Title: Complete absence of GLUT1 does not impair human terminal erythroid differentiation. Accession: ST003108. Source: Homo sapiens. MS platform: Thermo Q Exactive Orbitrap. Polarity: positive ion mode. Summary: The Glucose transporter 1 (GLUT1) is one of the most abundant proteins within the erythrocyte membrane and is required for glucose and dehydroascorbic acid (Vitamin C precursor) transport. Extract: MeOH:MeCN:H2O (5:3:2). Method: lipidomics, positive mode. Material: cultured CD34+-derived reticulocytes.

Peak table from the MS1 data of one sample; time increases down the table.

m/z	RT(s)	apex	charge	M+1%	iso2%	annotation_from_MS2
322.076	12	1.0e7	-	-	-	C11H16NO10+
266.966	12	8.1e5	-	-	-
239.106	13	4.1e8	-	-	-
366.040	13	2.6e6	-	-	-
360.032	13	1.1e6	-	-	-
277.062	14	1.4e8	1	8	10
283.069	14	7.3e7	1	8	4
204.123	14	5.9e7	-	-	-	C9H18NO4+
202.180	14	5.3e7	1	12	-
241.154	14	2.9e7	-	-	-
229.154	14	1.5e7	-	-	-
341.028	14	1.2e7	1	9	35
246.206	14	1.1e7	1	13	-
146.117	14	9.8e6	-	-	-	C7H16NO2+
203.052	14	9.0e6	-	-	-
357.002	14	8.4e6	1	7	41
414.960	14	5.5e6	-	-	-
130.050	14	5.3e6	-	-	-
398.987	14	4.9e6	-	-	-
185.032	14	4.4e6	-	-	-
169.058	14	4.3e6	-	-	-
416.957	14	3.9e6	-	-	-
474.916	14	3.5e6	-	-	-
559.124	14	3.2e6	-	-	-
302.196	14	2.3e6	-	-	-
324.096	14	1.9e6	-	-	-
617.082	14	1.9e6	-	-	-
244.079	14	1.4e6	-	-	-
390.010	14	1.3e6	-	-	-
368.029	14	1.1e6	-	-	-
467.095	14	9.1e5	-	-	-
214.006	14	8.4e5	-	-	-
199.990	14	7.8e5	-	-	-
151.048	14	7.1e5	-	-	-
152.032	14	6.2e5	-	-	-
195.123	14	6.0e5	-	-	-
381.079	14	5.9e5	-	-	-
403.997	14	5.5e5	-	-	-
142.948	14	5.3e5	-	-	-
144.102	14	5.2e5	-	-	-
156.077	14	4.0e5	-	-	-
299.044	16	6.1e7	1	8	9
261.130	16	9.3e6	-	-	-
191.040	16	8.2e6	1	6	-
219.026	16	8.0e6	1	7	-
217.105	16	7.8e6	1	8	-
207.014	16	4.8e6	-	-	-
244.954	16	4.5e6	-	-	-
305.157	16	4.2e6	-	-	-
189.160	16	4.1e6	-	-	-
372.976	16	3.5e6	-	-	-
170.032	16	2.8e6	-	-	-
246.181	16	2.8e6	-	-	-
430.935	16	2.5e6	-	-	-
236.883	16	2.2e6	-	-	-
252.857	16	1.8e6	-	-	-
164.930	16	1.7e6	-	-	-
254.855	16	1.6e6	-	-	-
374.973	16	1.6e6	-	-	-
409.183	16	1.5e6	-	-	-
238.881	16	1.4e6	-	-	-
154.059	16	1.3e6	-	-	-
225.034	16	1.3e6	-	-	-
423.031	16	1.0e6	-	-	-
136.048	16	9.7e5	-	-	-
575.098	16	8.3e5	-	-	-
280.092	16	8.1e5	-	-	-
496.964	16	7.6e5	-	-	-
176.041	16	7.4e5	-	-	-
134.019	16	7.3e5	-	-	-
446.909	16	7.2e5	-	-	-
388.950	16	5.0e5	-	-	-
127.921	16	4.8e5	-	-	-
260.053	16	4.3e5	-	-	-
177.025	16	3.9e5	-	-	-
209.012	16	3.6e5	-	-	-
192.999	16	3.5e5	-	-	-
148.133	16	3.4e5	-	-	-
238.863	16	3.3e5	-	-	-
315.018	17	1.7e7	1	8	17
260.928	17	7.3e6	-	-	-
276.902	17	6.8e6	-	-	-
277.105	17	6.6e6	1	10	22
365.073	17	4.5e6	-	-	-
321.131	17	3.7e6	1	15	7
278.899	17	3.1e6	-	-	-
233.079	17	2.9e6	-	-	-
262.925	17	2.8e6	-	-	-
585.288	17	2.6e6	1	27	-
541.262	17	2.6e6	1	25	-
629.314	17	2.3e6	1	31	-
447.076	17	2.2e6	-	-	-
497.236	17	2.2e6	1	22	-
365.157	17	2.2e6	-	-	-
214.141	17	1.8e6	-	-	-
222.988	17	1.8e6	-	-	-
673.340	17	1.8e6	1	34	-
263.137	17	1.7e6	-	-	-
453.209	17	1.6e6	-	-	-
226.105	17	1.5e6	-	-	-
246.951	17	1.5e6	-	-	-
270.829	17	1.4e6	-	-	-
439.005	17	1.3e6	-	-	-
717.366	17	1.3e6	-	-	-
454.979	17	1.2e6	-	-	-
416.863	17	9.2e5	-	-	-
498.867	17	9.0e5	-	-	-
242.079	17	8.9e5	-	-	-
529.079	17	8.5e5	-	-	-
761.392	17	8.5e5	-	-	-
296.066	17	8.2e5	-	-	-
149.993	17	8.1e5	-	-	-
514.841	17	8.0e5	-	-	-
268.163	17	7.9e5	-	-	-
298.025	17	7.8e5	-	-	-
521.009	17	7.8e5	-	-	-
267.111	17	7.1e5	-	-	-
342.931	17	6.9e5	-	-	-
135.977	17	6.8e5	-	-	-
516.838	17	6.7e5	-	-	-
500.864	17	6.4e5	-	-	-
408.960	17	6.3e5	-	-	-
432.837	17	6.1e5	-	-	-
192.014	17	6.0e5	-	-	-
418.861	17	6.0e5	-	-	-
456.976	17	6.0e5	-	-	-
441.002	17	5.9e5	-	-	-
805.418	17	5.7e5	-	-	-
291.913	17	5.2e5	-	-	-
490.963	17	4.4e5	-	-	-
434.834	17	3.9e5	-	-	-
180.003	17	3.8e5	-	-	-
362.950	17	2.9e5	-	-	-
254.836	17	2.7e5	-	-	-
165.988	17	2.5e5	-	-	-
284.972	18	2.9e7	1	7	6
268.998	18	1.9e7	1	6	-
300.946	18	1.7e7	1	6	14
186.995	18	8.5e6	1	4	-
316.920	18	6.5e6	1	7	21
464.953	18	6.3e6	1	11	12
448.978	18	6.0e6	1	12	8
292.876	18	5.6e6	-	-	-
382.949	18	5.3e6	1	9	14
366.975	18	5.2e6	1	9	7
381.047	18	4.3e6	-	-	-
546.956	18	3.6e6	1	13	15
480.926	18	3.4e6	-	-	-
530.982	18	3.2e6	1	12	-
397.021	18	3.0e6	-	-	-
463.050	18	2.9e6	-	-	-
294.873	18	2.9e6	-	-	-
433.005	18	2.9e6	1	13	-
398.923	18	2.6e6	-	-	-
562.929	18	2.5e6	-	-	-
479.024	18	2.2e6	-	-	-
440.908	18	1.9e6	-	-	-
351.001	18	1.9e6	-	-	-
522.911	18	1.7e6	-	-	-
515.008	18	1.6e6	-	-	-
538.885	18	1.6e6	-	-	-
424.934	18	1.5e6	-	-	-
628.958	18	1.5e6	-	-	-
456.882	18	1.3e6	-	-	-
506.937	18	1.2e6	-	-	-
545.053	18	1.2e6	-	-	-
241.008	18	1.2e6	-	-	-
612.984	18	1.2e6	-	-	-
496.900	18	1.2e6	-	-	-
578.903	18	1.2e6	-	-	-
644.932	18	1.1e6	-	-	-
561.027	18	1.1e6	-	-	-
299.983	18	1.1e6	-	-	-
604.914	18	9.3e5	-	-	-
412.995	18	9.3e5	-	-	-
284.009	18	9.0e5	-	-	-
442.905	18	9.0e5	-	-	-
620.888	18	8.9e5	-	-	-
313.999	18	8.6e5	-	-	-
554.859	18	8.3e5	-	-	-
458.879	18	7.9e5	-	-	-
643.030	18	7.8e5	-	-	-
315.957	18	7.7e5	-	-	-
536.983	18	7.7e5	-	-	-
627.056	18	7.7e5	-	-	-
494.998	18	7.6e5	-	-	-
524.908	18	7.3e5	-	-	-
151.951	18	7.3e5	-	-	-
660.906	18	7.2e5	-	-	-
482.924	18	7.1e5	-	-	-
332.894	18	6.9e5	-	-	-
358.905	18	6.6e5	-	-	-
472.856	18	6.4e5	-	-	-
710.961	18	6.3e5	-	-	-
659.004	18	6.2e5	-	-	-
371.020	18	6.1e5	-	-	-
426.931	18	6.1e5	-	-	-
726.935	18	6.1e5	-	-	-
414.897	18	6.0e5	-	-	-
564.927	18	5.7e5	-	-	-
